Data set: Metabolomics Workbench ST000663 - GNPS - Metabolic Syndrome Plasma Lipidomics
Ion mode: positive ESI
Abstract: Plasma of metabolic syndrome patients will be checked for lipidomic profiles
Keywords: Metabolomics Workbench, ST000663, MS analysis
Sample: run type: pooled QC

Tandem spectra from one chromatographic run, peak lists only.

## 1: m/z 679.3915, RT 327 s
ms2 = [(184.0724, 1000), (185.0811, 490), (403.9870, 263), (59.0630, 201), (662.1616, 84)]

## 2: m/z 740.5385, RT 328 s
ms2 = [(740.5345, 1000), (555.0741, 129), (281.0512, 115), (184.0746, 109), (705.1861, 102), (88.1138, 81), (415.0569, 45), (723.2430, 44), (720.1681, 44), (355.0504, 41), (355.0770, 41), (350.3431, 41), (465.1583, 35), (231.1001, 33), (203.1460, 31), (341.0138, 30), (709.0291, 29), (633.0981, 28), (567.0718, 26), (566.0741, 26), (554.0702, 26), (431.3469, 23)]

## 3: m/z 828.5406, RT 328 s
ms2 = [(828.5520, 1000), (810.5858, 199), (184.0719, 158), (613.3517, 80), (672.4243, 78), (683.4412, 61), (793.1815, 59), (769.4572, 58), (688.4205, 58), (559.3148, 49), (810.6286, 46), (569.3235, 44), (643.4070, 41), (628.3769, 35), (628.4185, 35), (500.3101, 31), (716.4102, 31), (304.0827, 30), (388.1870, 27), (793.3047, 26), (489.3487, 26), (572.3376, 25)]

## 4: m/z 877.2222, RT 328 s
ms2 = [(877.2139, 1000), (165.0891, 347), (429.3723, 297), (431.3551, 160), (577.5145, 116), (59.0707, 94), (764.0972, 89), (595.4665, 71), (59.0605, 64), (859.1448, 57), (536.9791, 45), (161.1307, 12), (119.0224, 11)]

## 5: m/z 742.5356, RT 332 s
ms2 = [(742.5430, 1000), (504.1072, 382), (184.0734, 281), (281.0498, 276), (282.0512, 177), (430.0904, 156), (503.1085, 155), (341.0164, 114), (429.0898, 99), (355.0697, 95), (416.0413, 95), (299.0611, 87), (342.0179, 81), (356.0713, 80), (221.0860, 56), (300.0627, 51), (726.1602, 47), (359.0306, 45), (415.0388, 44), (326.9629, 30), (344.9762, 29), (147.0649, 26)]

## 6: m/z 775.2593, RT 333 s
ms2 = [(184.0731, 1000), (371.1022, 308), (355.0739, 227), (429.0892, 188), (445.1184, 154), (741.1940, 127), (430.0894, 109), (281.0550, 104), (775.2477, 103), (503.1110, 101), (519.1497, 80), (185.0771, 77), (125.0004, 70), (341.0161, 70), (223.0644, 63), (503.0886, 59), (161.0985, 58), (356.0785, 53), (389.1230, 48), (504.1025, 43), (445.1394, 37), (668.2065, 36)]

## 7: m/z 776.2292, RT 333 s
ms2 = [(371.1003, 1000), (429.0878, 658), (355.0692, 587), (445.1189, 583), (503.1061, 466), (281.0509, 385), (776.2283, 324), (297.0826, 306), (741.1924, 291), (341.0173, 290), (223.0637, 274), (519.1381, 220), (299.0618, 186), (415.0371, 146), (266.9993, 140), (359.0288, 139), (389.1115, 118), (285.0101, 75), (149.0451, 61), (221.0846, 58), (725.1635, 54), (207.0324, 53)]

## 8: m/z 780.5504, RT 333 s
ms2 = [(373.1003, 1000), (357.0685, 881), (745.1924, 694), (447.1195, 550), (431.0877, 541), (374.1006, 466), (372.1031, 458), (371.1018, 448), (356.0710, 441), (358.0687, 431), (355.0703, 425), (375.0985, 421), (359.0661, 393), (449.1173, 370), (507.1044, 352), (283.0495, 350), (433.0865, 340), (343.0161, 330), (505.1064, 321), (448.1197, 294), (432.0881, 279), (281.0516, 252)]

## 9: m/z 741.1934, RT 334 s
ms2 = [(503.1072, 1000), (281.0530, 842), (741.1967, 589), (429.0896, 542), (341.0166, 372), (415.0343, 286), (355.0701, 280), (299.0605, 254), (221.0856, 104), (147.0662, 72), (730.5362, 69), (326.9652, 56), (413.7256, 52), (359.0293, 48), (344.9816, 42), (149.0455, 40), (369.1161, 38), (266.9950, 35), (324.9832, 27), (728.5642, 23), (725.2006, 23), (207.0262, 20)]

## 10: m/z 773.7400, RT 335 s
ms2 = [(184.0724, 1000), (713.5324, 107), (755.5034, 88), (715.5262, 64), (185.0782, 55), (355.0741, 45), (281.0418, 27), (733.4332, 22)]

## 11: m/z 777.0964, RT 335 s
ms2 = [(355.0699, 1000), (371.1012, 904), (356.0708, 757), (372.1023, 740), (446.1212, 503), (430.0895, 493), (742.1957, 492), (281.0515, 474), (429.0883, 468), (445.1205, 440), (341.0177, 413), (504.1086, 389), (342.0188, 269), (503.1073, 252), (282.0518, 241), (223.0635, 218), (266.9991, 201), (297.0829, 179), (520.1390, 148), (299.0618, 136), (359.0285, 107), (519.1380, 98)]

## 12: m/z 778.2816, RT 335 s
ms2 = [(371.1008, 1000), (373.0992, 998), (355.0695, 736), (431.0869, 717), (447.1180, 696), (357.0678, 693), (372.1019, 686), (505.1055, 589), (356.0709, 554), (743.1913, 554), (429.0885, 513), (445.1191, 507), (281.0515, 469), (446.1209, 392), (430.0901, 383), (341.0183, 336), (223.0642, 331), (299.0717, 315), (283.0493, 314), (343.0161, 308), (297.0829, 281), (503.1077, 275)]
